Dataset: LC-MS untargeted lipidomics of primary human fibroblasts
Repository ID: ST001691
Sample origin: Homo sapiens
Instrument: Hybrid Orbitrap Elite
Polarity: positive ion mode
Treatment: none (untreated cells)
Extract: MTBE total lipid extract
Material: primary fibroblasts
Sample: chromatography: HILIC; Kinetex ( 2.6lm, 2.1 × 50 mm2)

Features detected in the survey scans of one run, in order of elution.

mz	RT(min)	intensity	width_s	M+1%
253.180	1.04	5.3e3	12	-
286.238	1.04	5.0e3	12	-
377.326	1.05	1.1e4	8	-
231.207	1.05	9.6e3	6	-
405.263	1.05	9.2e3	35	-
436.400	1.05	9.2e3	9	-
226.144	1.05	9.1e3	6	-
454.353	1.05	8.0e3	5	-
220.206	1.05	7.9e3	14	-
450.415	1.05	6.1e3	5	-
570.400	1.05	6.1e3	5	-
274.217	1.05	5.6e3	6	-
397.295	1.05	5.6e3	12	-
381.264	1.05	4.2e3	6	-
422.384	1.06	1.2e4	6	-
374.338	1.06	1.1e4	8	-
304.300	1.06	1.1e4	18	-
264.085	1.06	9.5e3	35	-
289.274	1.06	8.3e3	11	-
366.321	1.06	6.5e3	4	-
820.739	1.06	5.8e3	27	-
526.374	1.06	5.0e3	6	-
852.802	1.06	4.4e3	5	-
613.554	1.06	4.2e3	5	-
274.171	1.08	1.1e4	6	-
249.206	1.08	8.7e3	7	-
637.552	1.08	7.9e3	6	-
293.196	1.08	6.9e3	7	-
200.128	1.08	6.7e3	12	-
253.216	1.08	5.6e3	16	-
651.531	1.08	5.3e3	8	-
493.408	1.08	4.8e3	9	-
344.280	1.09	5.9e3	16	-
209.201	1.09	5.2e3	9	-
478.353	1.09	4.0e3	5	-
513.836	1.09	3.4e3	13	-
360.363	1.10	6.0e3	4	-
570.457	1.10	5.6e3	10	-
403.389	1.12	1.1e4	7	-
427.378	1.12	9.9e3	31	-
526.837	1.12	5.3e3	7	-
846.755	1.12	4.7e3	9	-
325.144	1.12	4.6e3	7	-
289.141	1.13	7.4e3	7	-
244.154	1.13	7.3e3	12	-
327.253	1.13	7.1e3	9	-
450.321	1.13	6.4e3	11	-
388.317	1.13	6.0e3	12	-
375.358	1.13	5.9e3	6	-
210.149	1.13	5.2e3	6	-
682.610	1.13	4.5e3	5	-
205.086	1.13	4.3e3	7	-
331.209	1.14	1.1e4	23	-
722.527	1.14	8.5e3	13	-
570.400	1.14	7.4e3	5	-
389.346	1.14	5.5e3	8	-
605.489	1.14	5.0e3	7	-
668.557	1.14	4.9e3	7	-
305.248	1.14	4.5e3	9	-
647.497	1.16	1.0e4	8	-
712.620	1.16	8.9e3	7	-
683.568	1.16	8.9e3	4	-
595.541	1.16	8.0e3	10	-
621.484	1.16	7.2e3	10	-
526.431	1.16	7.1e3	9	-
372.274	1.16	6.4e3	29	-
759.223	1.16	5.9e3	7	-
698.604	1.17	1.2e4	6	41
400.350	1.17	9.9e3	14	-
289.249	1.17	9.1e3	8	-
523.410	1.17	8.5e3	9	-
655.490	1.17	7.1e3	11	-
525.426	1.17	7.0e3	17	-
389.301	1.17	6.6e3	5	-
385.295	1.17	6.0e3	16	-
479.392	1.17	4.9e3	12	-
372.066	1.17	4.8e3	5	-
221.074	1.17	4.7e3	7	-
325.220	1.17	4.7e3	9	-
331.168	1.17	4.3e3	14	-
283.098	1.19	1.2e4	21	-
345.144	1.19	8.7e3	4	-
568.505	1.19	8.0e3	4	-
582.520	1.19	7.6e3	4	-
637.479	1.19	7.1e3	14	-
554.489	1.19	7.0e3	10	-
356.192	1.19	6.8e3	9	-
644.495	1.19	6.5e3	6	-
238.142	1.19	5.5e3	5	-
433.331	1.19	4.6e3	7	-
496.420	1.20	1.1e4	7	-
509.395	1.20	9.9e3	8	-
369.125	1.20	6.0e3	26	-
254.196	1.20	5.7e3	5	-
339.161	1.20	4.9e3	8	-
300.202	1.20	4.5e3	4	-
540.473	1.21	1.0e4	8	-
331.129	1.21	7.1e3	5	-
477.405	1.21	6.1e3	6	-
261.217	1.21	5.3e3	4	-
245.136	1.23	1.0e4	3	-
241.178	1.23	1.0e4	4	-
238.173	1.23	8.7e3	7	-
526.458	1.23	8.5e3	8	-
495.814	1.23	7.0e3	13	-
612.181	1.23	5.9e3	16	-
333.283	1.23	5.3e3	11	-
484.384	1.23	5.2e3	7	-
539.405	1.23	4.4e3	7	-
511.410	1.24	1.1e4	7	-
453.369	1.24	1.1e4	7	-
495.379	1.24	9.0e3	12	-
393.291	1.24	8.6e3	31	-
315.098	1.24	7.1e3	5	-
512.442	1.24	6.1e3	7	-
1146.334	1.24	5.2e3	23	-
684.552	1.24	4.6e3	10	-
202.144	1.25	1.1e4	8	-
558.400	1.25	6.7e3	7	-
825.773	1.25	6.5e3	12	-
669.542	1.25	5.7e3	13	-
310.231	1.25	5.0e3	7	-
468.389	1.27	8.0e3	5	-
566.570	1.27	7.8e3	42	-
527.442	1.27	7.6e3	6	-
497.395	1.27	7.3e3	16	-
584.416	1.27	6.3e3	12	-
356.280	1.27	5.5e3	13	-
310.223	1.27	5.2e3	8	-
794.724	1.27	4.6e3	7	-
688.521	1.27	3.8e3	5	-
289.274	1.28	7.9e3	10	-
269.211	1.28	7.1e3	16	-
371.279	1.28	7.1e3	26	-
657.505	1.28	6.3e3	17	-
442.316	1.28	6.2e3	30	-
449.374	1.28	5.3e3	7	-
586.395	1.28	5.1e3	6	-
644.437	1.28	4.6e3	4	-
764.653	1.28	4.2e3	7	-
367.284	1.28	3.8e3	7	-
822.755	1.30	1.1e4	19	-
513.426	1.30	1.1e4	11	-
483.379	1.30	9.5e3	12	-
495.814	1.30	7.2e3	7	-
236.165	1.30	6.0e3	6	-
244.206	1.30	5.9e3	5	-
476.322	1.30	5.1e3	4	-
427.305	1.30	4.8e3	7	-
902.818	1.30	4.8e3	10	-
338.254	1.30	4.3e3	10	-
481.363	1.31	1.2e4	9	-
326.254	1.31	1.1e4	12	-
682.488	1.31	9.8e3	22	-
480.426	1.31	7.9e3	9	-
612.447	1.31	7.5e3	10	-
341.269	1.31	7.4e3	9	-
526.373	1.31	5.9e3	9	-
642.514	1.31	5.3e3	10	-
474.306	1.31	3.9e3	10	-
351.253	1.31	3.8e3	9	-
466.410	1.32	9.2e3	6	-
624.640	1.32	6.4e3	5	-
852.801	1.32	6.2e3	14	-
469.363	1.32	5.8e3	7	-
281.211	1.32	5.0e3	6	-
592.457	1.32	4.6e3	7	-
525.390	1.32	3.8e3	7	-
301.118	1.34	8.7e3	5	-
407.337	1.34	7.5e3	5	-
360.362	1.34	7.1e3	7	-
399.068	1.34	6.6e3	22	-
811.686	1.34	6.4e3	5	-
544.421	1.34	5.0e3	5	-
237.233	1.34	3.8e3	7	-
456.332	1.35	9.7e3	21	-
526.838	1.35	6.6e3	14	-
308.280	1.35	6.0e3	5	-
385.306	1.35	5.9e3	7	-
209.201	1.35	4.7e3	4	-
556.384	1.36	1.0e4	26	-
384.296	1.36	9.0e3	16	-
722.527	1.36	7.9e3	11	-
784.667	1.36	7.6e3	6	-
627.531	1.36	6.3e3	8	-
834.238	1.36	5.6e3	13	-
394.352	1.36	5.5e3	11	-
249.206	1.38	8.0e3	26	-
848.771	1.38	7.8e3	43	-
535.838	1.38	6.7e3	42	-
516.389	1.38	6.4e3	15	-
369.264	1.38	5.7e3	15	-
233.071	1.38	5.6e3	9	-
568.457	1.38	4.8e3	8	-
823.758	1.38	4.6e3	8	-
295.231	1.38	4.6e3	9	-
686.201	1.39	7.7e3	16	-
323.258	1.39	6.6e3	12	-
451.814	1.39	6.6e3	13	-
542.441	1.39	6.5e3	13	-
371.290	1.39	6.3e3	7	-
472.436	1.39	5.6e3	12	-
259.098	1.39	5.0e3	4	-
540.447	1.39	5.0e3	7	-
458.311	1.39	4.7e3	5	-
668.647	1.39	4.3e3	10	-
356.192	1.41	7.4e3	23	-
408.245	1.41	7.0e3	7	-
338.233	1.41	6.6e3	16	-
225.196	1.41	6.6e3	4	-
485.395	1.41	6.4e3	12	-
794.724	1.41	6.3e3	7	-
808.739	1.41	6.3e3	18	-
460.327	1.41	6.1e3	19	-
662.608	1.41	5.8e3	17	-
273.168	1.41	5.7e3	9	-
253.180	1.41	3.9e3	5	-
540.389	1.42	8.0e3	48	-
252.997	1.42	6.6e3	16	-
526.431	1.42	6.4e3	13	-
389.346	1.42	5.1e3	10	-
284.295	1.42	5.1e3	13	-
357.275	1.42	5.0e3	4	-
384.311	1.42	4.9e3	7	-
303.884	1.42	4.4e3	9	-
512.431	1.42	4.4e3	7	-
449.337	1.43	1.2e4	12	-
700.573	1.43	8.7e3	7	-
471.387	1.43	7.5e3	7	-
325.143	1.43	7.5e3	11	-
836.771	1.43	7.1e3	28	-
367.268	1.43	7.0e3	13	-
383.279	1.43	6.0e3	17	-
613.554	1.43	5.2e3	13	-
428.301	1.43	4.6e3	7	-
241.144	1.43	4.1e3	5	-
296.243	1.45	9.2e3	10	-
262.253	1.45	6.0e3	12	-
642.458	1.45	5.5e3	12	-
639.494	1.45	4.2e3	4	-
403.325	1.45	3.7e3	11	-
384.347	1.46	1.1e4	42	-
262.074	1.46	8.9e3	54	-
850.786	1.46	7.8e3	29	-
853.805	1.46	6.6e3	7	-
586.395	1.46	6.4e3	11	-
364.306	1.46	6.3e3	12	-
425.363	1.46	5.8e3	27	-
513.398	1.46	5.8e3	14	-
600.447	1.46	5.5e3	18	-
640.479	1.46	5.4e3	12	-
356.316	1.46	4.5e3	5	-
329.252	1.46	4.4e3	7	-
824.771	1.47	1.0e4	41	-
526.374	1.47	7.1e3	40	-
339.345	1.47	6.9e3	19	-
582.436	1.47	5.8e3	10	-
277.144	1.47	5.7e3	16	-
284.331	1.47	5.4e3	11	-
442.337	1.47	5.2e3	5	-
255.196	1.47	4.9e3	9	-
291.232	1.47	4.5e3	3	-
488.358	1.49	9.9e3	12	-
572.416	1.49	7.6e3	7	-
614.426	1.49	6.2e3	26	-
640.615	1.49	5.5e3	16	-
221.154	1.49	5.3e3	7	-
405.264	1.50	9.4e3	7	-
512.822	1.50	7.2e3	28	-
296.207	1.50	6.7e3	6	-
760.219	1.50	6.5e3	26	-
281.211	1.50	6.1e3	4	-
427.305	1.50	5.2e3	9	-
445.408	1.50	4.2e3	10	-
328.012	1.52	1.1e4	12	-
393.291	1.52	8.9e3	26	-
339.264	1.52	8.0e3	5	-
498.415	1.52	7.2e3	32	-
612.410	1.52	5.9e3	7	-
476.322	1.52	5.5e3	17	-
483.816	1.52	5.1e3	8	-
495.814	1.53	1.1e4	5	-
284.961	1.53	9.4e3	81	-
357.264	1.53	7.1e3	21	-
228.232	1.53	6.9e3	25	-
546.400	1.53	6.7e3	6	-
586.431	1.53	6.5e3	26	-
388.269	1.53	6.1e3	16	-
642.421	1.53	5.7e3	12	-
570.400	1.54	1.1e4	46	-
271.227	1.54	8.8e3	45	-
479.392	1.54	7.7e3	21	-
344.279	1.54	7.5e3	21	-
413.290	1.54	6.7e3	23	-
399.274	1.54	6.5e3	8	-
626.462	1.54	6.4e3	16	-
823.759	1.54	5.7e3	7	-
381.264	1.54	4.9e3	7	-
204.123	1.54	4.4e3	7	-
432.295	1.54	4.0e3	12	-
538.539	1.56	9.2e3	44	-
429.405	1.56	8.0e3	15	-
450.321	1.56	7.3e3	12	-
397.295	1.56	6.9e3	19	-
670.453	1.56	5.7e3	11	-
678.255	1.56	5.7e3	17	-
402.094	1.56	5.4e3	11	-
542.441	1.56	5.3e3	7	-
325.220	1.56	5.2e3	7	-
400.350	1.57	1.1e4	6	-
306.300	1.57	7.5e3	22	-
472.399	1.57	6.9e3	19	-
526.838	1.57	6.7e3	11	-
341.269	1.57	6.5e3	21	-
360.274	1.57	6.0e3	16	-
574.395	1.57	6.0e3	8	-
225.196	1.57	5.6e3	19	-
640.442	1.57	5.4e3	12	-
738.550	1.57	5.0e3	10	-
446.347	1.57	4.9e3	3	-
644.437	1.57	4.9e3	6	-
431.319	1.57	4.6e3	7	-
626.426	1.57	4.5e3	6	-
228.196	1.58	1.2e4	6	-
422.290	1.58	1.2e4	38	-
542.369	1.58	9.1e3	16	-
413.362	1.58	7.1e3	16	-
314.233	1.58	6.5e3	10	-
547.399	1.58	5.9e3	29	-
796.739	1.58	5.7e3	29	-
658.510	1.58	5.7e3	6	-
374.063	1.58	5.7e3	16	-
616.406	1.58	5.1e3	9	-
458.311	1.58	5.0e3	15	-
336.311	1.60	1.2e4	8	-
654.458	1.60	6.8e3	20	-
445.335	1.60	5.9e3	29	-
499.382	1.60	4.5e3	6	-
1146.337	1.60	4.2e3	7	-
352.306	1.61	7.5e3	7	-
289.274	1.61	7.4e3	14	-
558.436	1.61	6.6e3	21	-
335.279	1.61	6.5e3	11	-
495.815	1.61	5.8e3	6	-
234.149	1.61	5.2e3	7	-
223.169	1.61	4.9e3	5	-
392.373	1.61	4.7e3	7	-
688.520	1.61	4.6e3	7	-
399.068	1.62	8.6e3	18	-
759.222	1.62	7.9e3	38	-
282.228	1.62	6.5e3	8	-
520.436	1.62	6.0e3	18	-
486.415	1.62	5.9e3	12	-
344.228	1.62	5.7e3	11	-
544.420	1.62	5.6e3	7	-
360.362	1.62	5.5e3	7	-
313.127	1.62	4.9e3	20	-
287.077	1.62	3.9e3	12	-
312.238	1.64	9.1e3	5	-
610.625	1.64	7.8e3	24	-
470.420	1.64	7.0e3	7	-
372.274	1.64	6.9e3	16	-
640.479	1.64	6.6e3	12	-
431.384	1.64	6.3e3	16	-
582.593	1.64	6.0e3	19	-
276.269	1.64	5.2e3	13	-
233.065	1.64	4.9e3	5	-
444.295	1.64	4.5e3	6	-
252.997	1.64	4.0e3	6	-
833.241	1.65	9.1e3	15	-
450.321	1.65	8.6e3	16	-
205.086	1.65	7.6e3	24	-
516.353	1.65	7.3e3	49	-
473.366	1.65	6.4e3	14	-
400.218	1.65	6.1e3	11	-
459.351	1.65	5.6e3	4	-
417.377	1.65	5.6e3	12	-
386.290	1.67	8.2e3	22	-
446.311	1.67	6.7e3	15	-
369.125	1.67	6.6e3	16	-
586.395	1.67	6.4e3	21	-
284.331	1.67	5.8e3	12	-
528.353	1.67	5.0e3	14	-
488.395	1.67	4.6e3	7	-
221.154	1.67	4.4e3	14	-
454.374	1.68	8.2e3	8	-
364.342	1.68	7.7e3	21	-
332.331	1.68	7.5e3	42	-
600.410	1.68	7.1e3	13	-
353.252	1.68	6.7e3	4	-
292.285	1.68	4.9e3	12	-
310.238	1.68	4.8e3	5	-
251.201	1.68	3.2e3	7	-
438.379	1.69	1.0e4	7	-
611.184	1.69	8.1e3	24	-
207.159	1.69	8.0e3	36	-
512.358	1.69	7.7e3	24	-
327.253	1.69	7.3e3	27	-
363.172	1.69	6.7e3	14	-
368.264	1.69	6.5e3	6	-
